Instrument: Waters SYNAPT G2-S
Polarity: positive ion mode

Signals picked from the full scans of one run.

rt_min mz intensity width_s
0.57 144.992 1.5e4 17
0.63 170.092 5.0e4 24
0.63 110.071 8.3e3 21
0.63 130.086 7.4e3 25
0.63 109.076 4.3e3 24
0.63 126.102 3.7e3 17
0.63 142.948 2.2e3 21
0.63 136.932 1.4e3 77
0.71 144.102 4.6e6 17
0.71 114.066 3.5e5 21
0.71 182.058 1.1e5 24
0.71 136.048 1.9e4 21
0.77 236.998 5.6e4 17
0.77 252.972 2.9e4 12
0.77 156.077 1.1e4 29
0.77 100.076 8.6e3 21
0.77 212.102 6.3e3 21
0.77 356.948 6.0e3 12
0.77 217.155 4.9e3 21
0.77 274.954 3.7e3 12
0.77 278.122 2.8e3 12
0.77 258.979 2.6e3 17
0.77 133.080 2.6e3 12
0.77 124.087 2.3e3 34
0.77 129.066 2.2e3 12
0.77 118.061 2.0e3 17
0.77 114.091 1.6e3 12
0.77 173.092 1.3e3 17
0.77 111.056 1.3e3 12
0.77 127.050 1.2e3 20
0.85 152.032 1.5e4 13
0.85 290.134 1.0e4 13
0.85 130.050 7.6e3 17
0.85 158.118 4.2e3 17
0.85 144.065 3.5e3 17
0.85 226.069 2.1e3 20
0.85 165.065 1.4e3 20
0.85 204.086 1.1e3 17
0.91 169.035 2.5e4 17
0.91 167.056 2.4e4 12
0.91 137.046 1.3e4 20
0.91 368.152 4.2e3 17
0.91 142.086 3.8e3 24
0.91 282.119 3.4e3 17
0.91 181.072 3.1e3 12
0.91 150.078 3.0e3 25
0.91 415.963 2.6e3 17
0.91 269.073 2.2e3 12
0.91 137.060 1.7e3 20
0.91 261.988 1.6e3 33
0.91 248.113 1.5e3 17
0.91 437.971 1.4e3 17
0.91 314.084 1.3e3 24
0.99 166.072 9.7e4 15
0.99 231.145 6.2e3 15
0.99 149.046 5.2e3 24
0.99 220.119 5.0e3 24
0.99 201.956 4.7e3 25
0.99 110.035 3.2e3 20
0.99 325.053 2.6e3 15
0.99 353.084 2.3e3 25
0.99 230.138 2.0e3 15
0.99 288.144 1.4e3 28
0.99 308.085 1.4e3 24
0.99 199.022 1.1e3 28
1.05 160.108 4.4e4 12
1.05 146.081 1.8e4 12
1.05 118.086 1.0e4 32
1.05 136.076 1.0e4 17
1.05 344.059 9.2e3 12
1.05 235.119 8.6e3 17
1.05 262.128 7.6e3 17
1.05 165.055 6.5e3 17
1.05 215.139 6.3e3 20
1.05 182.081 5.9e3 20
1.05 123.044 5.6e3 17
1.05 240.109 5.5e3 12
1.05 119.049 4.8e3 17
1.05 101.060 3.9e3 25
1.05 367.063 3.6e3 20
1.05 100.076 3.5e3 25
1.05 225.148 3.4e3 204
1.05 407.114 3.0e3 20
1.05 184.058 2.8e3 17
1.05 239.100 2.3e3 17
1.05 180.102 2.2e3 17
1.05 212.053 2.2e3 24
1.05 169.060 1.9e3 17
1.05 240.084 1.8e3 12
1.05 227.139 1.8e3 20
1.05 110.060 1.6e3 32
1.05 261.094 1.5e3 24
1.05 172.096 1.5e3 17
1.05 224.068 1.5e3 25
1.05 313.080 1.4e3 28
1.05 123.055 1.2e3 29
1.05 263.111 1.2e3 29
1.05 241.092 1.2e3 20
1.11 247.129 2.0e4 20
1.11 284.020 4.7e3 15
1.11 269.111 4.6e3 20
1.11 230.102 3.4e3 20
1.11 216.032 3.4e3 24
1.11 384.187 2.4e3 28
1.11 306.001 2.3e3 20
1.11 184.097 2.2e3 20
1.11 204.064 2.1e3 15
1.11 213.124 1.9e3 28
1.11 238.093 1.4e3 12
1.11 194.080 1.3e3 37
1.11 122.027 1.3e3 29
1.19 241.155 3.2e4 33
1.19 231.084 2.1e4 17
1.19 159.149 1.0e4 13
1.19 121.065 7.9e3 17
1.19 142.123 3.9e3 17
1.19 384.115 3.4e3 53
1.19 112.051 3.1e3 28
1.19 366.176 2.3e3 25
1.19 274.103 2.2e3 12
1.19 341.047 2.0e3 17
1.19 199.108 2.0e3 28
1.19 379.086 1.7e3 20
1.19 268.970 1.6e3 17
1.19 198.074 1.6e3 28
1.19 194.118 1.5e3 17
1.19 143.034 1.5e3 17
1.19 229.032 1.4e3 40
1.19 311.123 1.2e3 20
1.19 263.075 1.1e3 23
1.25 245.161 5.3e3 17
1.25 253.116 3.8e3 17
1.25 252.073 3.0e3 37
1.25 125.024 3.0e3 13
1.25 140.082 2.2e3 20
1.25 221.064 1.8e3 17
1.25 267.077 1.7e3 23
1.25 171.063 1.5e3 17
1.33 174.124 5.8e4 17
1.33 144.066 6.5e3 17
1.33 226.154 2.7e3 17
1.33 283.126 1.2e3 20
1.39 153.066 1.0e5 17
1.39 120.081 5.9e4 17
1.39 276.144 4.0e4 12
1.39 173.079 3.8e4 20
1.39 154.050 1.8e4 17
1.39 151.062 1.8e4 13
1.39 136.039 1.5e4 13
1.39 166.086 1.1e4 17
1.39 103.054 6.5e3 17
1.39 175.048 3.7e3 13
1.39 199.059 1.7e3 20
1.39 108.044 1.7e3 17
1.39 167.032 1.5e3 33
1.39 149.060 1.2e3 12
1.47 229.155 2.2e5 49
1.47 203.082 2.2e4 12
1.47 218.139 1.4e4 15
1.47 166.050 7.1e3 15
1.47 130.066 5.3e3 12
1.47 184.060 4.8e3 15
1.47 157.077 4.8e3 20
1.47 158.061 3.8e3 25
1.47 187.058 3.6e3 15
1.47 205.054 3.0e3 32
1.47 186.056 2.7e3 15
1.47 145.050 2.6e3 25
1.47 261.098 2.5e3 15
1.47 148.040 2.2e3 15
1.47 159.065 2.1e3 15
1.47 251.137 2.1e3 17
1.47 244.062 1.8e3 15
1.47 222.079 1.4e3 12
1.47 209.041 1.4e3 12
1.47 112.076 1.3e3 54
1.52 182.068 1.3e4 12
1.52 221.093 1.2e4 17
1.52 257.114 1.2e4 17
1.52 407.116 1.0e4 17
1.52 239.101 7.4e3 12
1.52 168.064 6.8e3 25
1.52 260.150 5.3e3 17
1.52 322.039 2.5e3 25
1.52 245.064 1.9e3 12
1.52 159.957 1.4e3 37
1.52 212.104 1.3e3 15
1.58 286.129 7.0e3 12
1.58 279.094 3.2e3 20
1.58 242.046 2.3e3 15
1.58 270.041 1.5e3 24
1.58 137.988 1.3e3 40
1.58 155.083 1.1e3 12
1.66 262.165 5.5e4 17
1.66 290.160 4.8e4 20
1.66 183.052 2.0e4 12
1.66 249.085 1.6e4 20
1.66 227.103 1.1e4 12
1.66 124.039 8.3e3 29
1.66 152.033 7.2e3 24
